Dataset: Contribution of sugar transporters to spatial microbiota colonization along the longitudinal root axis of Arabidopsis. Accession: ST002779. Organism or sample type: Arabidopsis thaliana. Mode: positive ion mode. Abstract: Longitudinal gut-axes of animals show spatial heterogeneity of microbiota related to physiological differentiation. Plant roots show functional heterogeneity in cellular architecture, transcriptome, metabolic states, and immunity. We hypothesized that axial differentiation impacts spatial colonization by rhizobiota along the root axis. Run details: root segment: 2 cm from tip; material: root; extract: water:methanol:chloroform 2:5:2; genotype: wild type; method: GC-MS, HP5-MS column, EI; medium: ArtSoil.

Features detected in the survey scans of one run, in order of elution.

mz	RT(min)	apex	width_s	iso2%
203.047	6.05	4.2e3	1	-
145.053	6.05	3.4e3	1	-
264.054	6.05	3.3e3	2	-
164.993	6.05	3.1e3	1	-
190.032	6.05	3.0e3	1	-
194.021	6.05	2.6e3	1	-
299.113	6.05	2.5e3	1	-
124.015	6.05	2.4e3	1	-
179.003	6.05	1.9e3	1	-
187.099	6.06	9.8e3	1	-
88.061	6.06	7.4e3	3	-
132.068	6.06	6.2e3	2	-
136.047	6.06	5.3e3	4	-
88.024	6.06	4.6e3	2	-
104.019	6.06	4.3e3	1	-
143.023	6.06	2.7e3	2	-
66.525	6.10	1.1e4	1	-
67.021	6.10	7.4e3	1	-
104.006	6.10	1.8e3	2	-
193.100	6.10	1.4e4	1	-
101.047	6.10	1.1e4	2	-
115.010	6.10	1.1e4	1	-
151.051	6.10	9.7e3	2	-
203.066	6.10	9.7e3	1	-
103.009	6.10	9.0e3	2	-
70.025	6.10	6.2e3	3	-
87.030	6.10	5.0e3	1	-
105.023	6.10	4.9e3	2	-
71.034	6.10	4.5e3	2	-
74.975	6.10	3.5e3	2	-
88.539	6.10	3.5e3	2	-
102.049	6.10	3.1e3	1	-
87.063	6.10	2.9e3	2	-
100.994	6.10	2.6e3	2	-
116.067	6.10	2.4e3	3	-
102.001	6.10	2.4e3	2	-
194.099	6.10	2.3e3	1	-
116.013	6.10	2.2e3	2	-
113.031	6.10	2.2e3	2	-
86.976	6.10	3.9e3	2	-
94.021	6.10	3.1e3	1	-
103.060	6.10	2.7e3	21	-
173.108	6.12	4.3e3	2	-
143.059	6.12	4.0e3	1	-
132.041	6.12	2.9e3	2	-
108.030	6.12	6.7e3	2	-
128.095	6.12	4.7e3	4	-
184.169	6.12	3.1e3	2	-
186.047	6.12	2.4e3	2	-
70.069	6.12	1.9e3	2	-
168.073	6.13	8.2e3	1	-
134.153	6.13	4.1e3	12	-
242.093	6.13	3.1e3	1	-
167.072	6.14	3.8e3	1	-
98.048	6.14	2.2e3	2	-
70.023	6.15	3.2e3	22	-
131.071	6.17	8.2e3	1	-
221.095	6.17	6.1e3	1	19
119.053	6.17	2.3e3	2	-
129.043	6.19	7.5e3	1	-
132.062	6.19	4.9e3	2	-
81.073	6.19	4.5e3	1	-
116.035	6.19	2.3e3	1	-
145.075	6.19	1.8e3	1	-
91.030	6.20	1.8e3	4	-
133.045	6.22	2.6e3	1	-
105.034	6.24	3.1e3	2	-
150.061	6.25	5.3e3	3	-
66.524	6.25	3.8e3	2	-
103.061	6.25	3.5e3	3	-
132.042	6.25	3.3e3	2	-
67.021	6.25	1.9e3	2	-
133.052	6.25	1.3e4	2	-
73.128	6.25	1.2e4	1	-
205.081	6.25	1.2e4	1	-
161.089	6.25	9.2e3	1	8
151.053	6.25	3.0e3	2	-
117.029	6.26	2.6e3	3	-
132.068	6.26	2.4e3	2	-
207.044	6.27	9.2e3	2	-
193.020	6.27	2.4e3	1	-
209.033	6.27	2.3e3	1	-
208.044	6.27	2.0e3	2	-
237.060	6.27	2.4e3	2	-
132.060	6.28	2.7e3	1	-
131.070	6.31	7.5e3	3	-
129.078	6.32	2.0e3	2	-
200.137	6.33	3.0e3	2	-
201.138	6.33	2.1e3	1	-
131.044	6.34	1.4e4	3	-
132.057	6.34	2.2e3	1	-
146.085	6.38	2.9e3	2	-
156.089	6.38	2.1e3	2	-
154.039	6.39	5.8e3	2	-
71.064	6.40	1.1e4	2	-
128.088	6.40	7.2e3	2	-
100.091	6.40	3.2e3	2	-
132.056	6.40	2.2e3	3	-
217.084	6.40	7.0e3	1	-
133.047	6.40	3.2e3	13	-
120.035	6.41	2.2e3	1	-
143.021	6.41	2.1e3	3	-
170.033	6.41	5.4e3	1	-
103.015	6.41	2.1e3	3	-
117.028	6.41	1.8e3	8	-
173.108	6.45	1.0e4	1	-
117.078	6.45	8.2e3	1	-
155.096	6.45	6.4e3	2	-
144.104	6.45	4.3e3	1	-
115.062	6.45	4.0e3	1	-
81.073	6.45	3.4e3	1	-
155.094	6.45	6.1e3	2	-
69.978	6.45	2.4e3	2	-
132.058	6.46	2.2e3	1	-
131.040	6.46	1.3e4	2	-
132.041	6.48	2.4e3	1	-
103.009	6.48	2.3e3	7	-
201.140	6.50	4.4e3	1	6
83.089	6.50	2.7e3	2	-
113.101	6.50	7.8e3	1	-
95.089	6.50	4.3e3	1	-
70.080	6.51	2.3e3	2	-
71.089	6.51	4.6e3	2	-
85.105	6.51	2.2e3	1	-
105.037	6.54	4.3e3	2	-
245.055	6.55	3.6e3	2	-
151.048	6.56	1.4e4	1	-
187.160	6.56	8.1e3	1	-
274.068	6.56	3.7e3	1	-
152.003	6.56	2.8e3	2	-
152.047	6.56	2.4e3	1	-
103.061	6.56	5.3e3	2	-
152.006	6.56	2.4e3	2	-
94.033	6.56	1.8e3	2	-
190.116	6.57	4.6e3	2	-
100.061	6.57	2.9e3	2	-
67.057	6.57	2.6e3	2	-
81.073	6.57	2.4e3	2	-
128.059	6.57	2.1e3	2	-
70.080	6.57	2.2e3	2	-
218.113	6.57	2.0e3	2	-
117.027	6.57	2.7e3	4	-
70.023	6.57	2.4e3	9	-
71.088	6.57	2.2e3	2	-
132.068	6.57	2.1e3	2	-
133.049	6.58	4.0e3	4	-
199.073	6.61	2.0e3	8	-
70.020	6.67	2.3e3	2	-
132.069	6.69	1.8e3	3	-
79.126	6.73	4.7e3	1	-
132.054	6.74	2.3e3	4	-
133.037	6.74	3.6e3	1	-
103.074	6.74	3.1e3	1	-
155.023	6.75	1.2e4	1	-
240.042	6.75	8.8e3	1	-
225.070	6.75	8.5e3	1	-
169.153	6.75	7.5e3	2	-
278.119	6.75	6.4e3	1	-
332.092	6.75	6.0e3	2	13
88.023	6.75	4.6e3	2	-
105.023	6.75	4.6e3	2	-
221.095	6.75	4.4e3	2	14
151.049	6.75	3.1e3	2	-
204.097	6.75	2.8e3	2	-
205.068	6.75	2.5e3	1	-
176.100	6.75	2.4e3	2	-
97.094	6.75	1.3e4	2	-
154.130	6.75	1.2e4	1	-
83.089	6.75	1.2e4	1	-
139.142	6.75	1.1e4	1	-
82.070	6.75	9.0e3	1	-
124.118	6.75	9.0e3	1	-
126.096	6.75	4.0e3	1	-
96.088	6.75	3.8e3	1	-
94.070	6.75	3.6e3	1	-
111.109	6.75	3.5e3	1	-
95.086	6.75	2.8e3	2	-
105.073	6.75	2.4e3	2	-
138.133	6.75	2.3e3	1	-
68.056	6.75	2.1e3	2	-
123.118	6.75	2.0e3	1	-
67.056	6.75	5.4e3	2	-
81.072	6.75	4.1e3	2	-
87.071	6.75	3.6e3	1	-
122.103	6.75	3.4e3	2	-
141.121	6.75	2.5e3	1	-
93.072	6.75	2.0e3	2	-
136.047	6.77	1.8e3	17	-
325.128	6.80	7.3e3	2	20
265.031	6.80	4.9e3	1	26
249.000	6.80	3.0e3	2	20
132.069	6.80	2.0e3	1	-
132.041	6.80	2.6e3	1	-
228.076	6.81	3.5e3	1	-
151.053	6.81	2.0e3	4	-
97.093	6.82	1.3e4	1	-
83.089	6.82	1.1e4	1	-
124.118	6.82	8.1e3	1	-
94.070	6.82	3.2e3	1	-
133.047	6.82	2.7e3	4	-
93.071	6.82	2.0e3	2	-
68.055	6.82	2.0e3	1	-
110.101	6.82	1.9e3	2	-
154.130	6.82	1.2e4	1	-
139.141	6.82	1.0e4	1	-
82.070	6.82	8.1e3	1	-
169.154	6.82	6.7e3	1	-
67.057	6.82	4.8e3	2	-
126.096	6.82	4.4e3	1	-
81.072	6.82	4.3e3	1	-
87.071	6.82	3.6e3	1	-
111.109	6.82	3.0e3	1	-
122.103	6.82	2.9e3	1	-
95.086	6.82	2.8e3	1	-
141.121	6.82	2.5e3	1	-
132.053	6.82	2.2e3	1	-
138.133	6.82	2.1e3	1	-
96.088	6.82	3.3e3	2	-
91.055	6.82	2.2e3	2	-
100.033	6.85	2.0e3	1	-
171.091	6.85	2.5e3	1	-
168.056	6.86	1.8e3	1	-
150.064	6.86	2.3e3	2	-
70.020	6.86	2.0e3	1	-
156.056	6.88	3.9e3	1	-
70.024	6.88	2.5e3	3	-
190.093	6.89	5.7e3	2	-
175.069	6.89	4.4e3	2	-
148.181	6.89	1.8e3	4	-
219.061	6.89	3.6e3	1	-
151.053	6.89	2.4e3	4	-
145.075	6.89	4.0e3	1	-
173.071	6.89	2.4e3	1	-
103.060	6.89	2.2e3	12	-
66.524	6.89	2.1e3	5	-
125.047	6.91	8.0e3	1	-
169.040	6.91	4.4e3	1	-
95.023	6.92	2.5e3	1	-
117.076	6.92	2.0e3	1	-
225.069	6.92	9.7e3	1	12
221.094	6.92	6.0e3	1	14
205.062	6.92	5.3e3	1	-
332.092	6.92	2.7e3	1	-
162.046	6.92	2.3e3	1	-
157.076	6.93	3.8e3	1	-
171.093	6.93	2.6e3	1	-
341.034	6.94	2.2e3	1	-
152.060	6.96	1.0e4	1	6
167.083	6.96	2.7e3	1	-
191.203	7.01	4.0e3	1	-
224.090	7.01	2.8e3	1	-
176.050	7.01	1.4e4	1	-
86.977	7.01	1.3e4	2	-
99.020	7.01	1.1e4	1	-
121.031	7.01	1.1e4	2	-
87.008	7.01	1.0e4	1	-
129.983	7.01	9.7e3	1	-
66.524	7.01	9.5e3	2	-
165.072	7.01	9.3e3	1	-
63.005	7.01	9.1e3	1	-
104.008	7.01	8.5e3	1	-
189.076	7.01	8.3e3	1	-
144.072	7.01	7.8e3	1	-
147.418	7.01	7.4e3	1	-
113.952	7.01	7.3e3	1	-
147.447	7.01	7.2e3	1	-
114.028	7.01	7.2e3	2	-
137.041	7.01	6.5e3	2	-
67.021	7.01	6.2e3	1	-
129.059	7.01	5.5e3	1	-
62.014	7.01	5.5e3	1	-
85.001	7.01	4.8e3	1	-
145.080	7.01	4.5e3	1	-
79.511	7.01	4.1e3	1	-
85.050	7.01	3.6e3	2	-
147.538	7.01	3.4e3	1	-
143.093	7.01	3.2e3	1	-
239.114	7.01	3.2e3	1	-
87.521	7.01	3.1e3	1	-
141.985	7.01	2.8e3	1	-
153.043	7.01	2.8e3	2	-
133.413	7.01	2.7e3	1	-
84.031	7.01	2.3e3	2	-
87.154	7.01	2.1e3	1	-
67.056	7.01	2.1e3	4	-
192.198	7.01	2.1e3	1	-
199.073	7.01	1.8e3	42	-
73.336	7.01	5.8e3	2	-
147.482	7.01	5.3e3	1	-
106.027	7.01	4.8e3	2	-
147.566	7.01	3.1e3	1	-
73.397	7.01	2.6e3	1	-
68.021	7.01	2.6e3	1	-
72.505	7.01	2.3e3	1	-
84.029	7.01	2.3e3	2	-
173.054	7.01	1.9e3	1	-
177.084	7.02	4.3e3	1	-
219.097	7.03	3.8e3	1	-
250.984	7.03	1.1e4	1	-
339.054	7.03	1.1e4	1	-
155.059	7.03	1.1e4	1	-
323.023	7.03	8.3e3	1	-
249.000	7.03	8.3e3	1	-
153.999	7.03	6.7e3	1	-
270.007	7.03	6.6e3	1	-
191.010	7.03	6.2e3	2	-
192.996	7.03	4.7e3	1	-
359.083	7.03	4.4e3	1	-
285.024	7.03	3.9e3	1	-
325.032	7.03	3.8e3	2	-
281.065	7.03	3.7e3	4	-
222.948	7.03	3.6e3	1	-
265.032	7.03	3.0e3	2	-
236.966	7.03	2.8e3	2	-
271.003	7.03	2.8e3	1	-
111.066	7.03	2.0e3	1	-
176.995	7.03	1.9e3	1	-
249.999	7.03	1.9e3	2	-
250.982	7.04	1.1e4	2	-
340.055	7.04	4.5e3	1	-
81.037	7.04	3.6e3	2	-
341.052	7.04	3.0e3	1	-
205.026	7.04	2.9e3	1	-
125.004	7.04	1.8e3	2	-
258.072	7.04	1.8e3	1	-
113.088	7.04	7.2e3	2	-
98.064	7.04	3.1e3	2	-
70.069	7.04	2.7e3	1	-
84.085	7.04	2.6e3	2	-
112.079	7.04	2.3e3	2	-
142.075	7.04	1.1e4	2	-
207.041	7.05	1.1e4	2	13
117.052	7.05	5.4e3	2	-
100.059	7.07	2.6e3	1	-
262.160	7.07	3.5e3	1	-
248.144	7.07	2.0e3	2	-
133.051	7.08	3.8e3	3	-
103.010	7.08	2.0e3	4	-
71.052	7.09	1.1e4	1	-
111.073	7.09	6.7e3	2	-
101.046	7.09	5.3e3	2	-
129.077	7.09	4.3e3	1	-
82.069	7.09	3.6e3	2	-
68.053	7.09	2.7e3	2	-
132.053	7.09	2.4e3	2	-
117.075	7.11	3.7e3	1	-
88.061	7.13	1.8e3	30	-
70.024	7.13	1.9e3	21	-
91.055	7.14	2.8e3	2	-
86.100	7.15	1.3e4	2	-
152.060	7.15	3.8e3	2	-
146.087	7.15	2.4e3	10	-
165.080	7.15	2.3e3	2	-
103.013	7.15	1.9e3	2	-
135.057	7.16	3.2e3	1	-
73.128	7.17	4.2e3	20	-
268.012	7.17	3.9e3	2	-
85.044	7.17	4.0e3	6	-
132.054	7.20	1.9e3	1	-
133.047	7.21	2.6e3	8	-
191.104	7.22	4.5e3	1	-
117.075	7.22	3.9e3	2	-
150.062	7.22	2.6e3	6	-
116.070	7.23	2.7e3	2	-
157.076	7.23	1.0e4	1	-
201.140	7.25	3.9e3	1	-
117.042	7.27	1.2e4	1	-
129.043	7.27	4.0e3	3	-
187.124	7.27	1.4e4	1	4
118.054	7.27	4.0e3	28	-
132.055	7.27	2.6e3	3	-
267.012	7.30	1.2e4	1	20
355.086	7.30	1.1e4	2	25
355.088	7.31	1.1e4	1	25
106.070	7.34	4.0e3	1	-
165.068	7.34	1.0e4	1	-
195.116	7.34	2.7e3	2	-
178.078	7.34	1.9e3	1	-
150.065	7.35	2.7e3	2	-
178.075	7.35	2.1e3	1	-
89.046	7.38	3.6e3	2	-
70.069	7.39	7.7e3	2	-
132.041	7.39	2.3e3	1	-
86.100	7.40	7.0e3	1	-
285.060	7.40	3.1e3	2	-
353.109	7.40	2.7e3	1	-
299.081	7.40	2.5e3	2	-
151.053	7.40	2.2e3	3	-
373.136	7.40	2.0e3	1	-
146.085	7.40	1.8e3	6	-
191.011	7.40	7.2e3	1	-
117.027	7.40	4.1e3	2	-
150.062	7.40	4.0e3	4	-
205.030	7.40	3.4e3	1	-
193.007	7.40	2.6e3	2	-
187.160	7.40	2.9e3	1	-
103.014	7.40	2.3e3	2	-
103.010	7.42	2.0e3	2	-
109.106	7.42	5.6e3	1	-
67.058	7.42	5.6e3	2	-
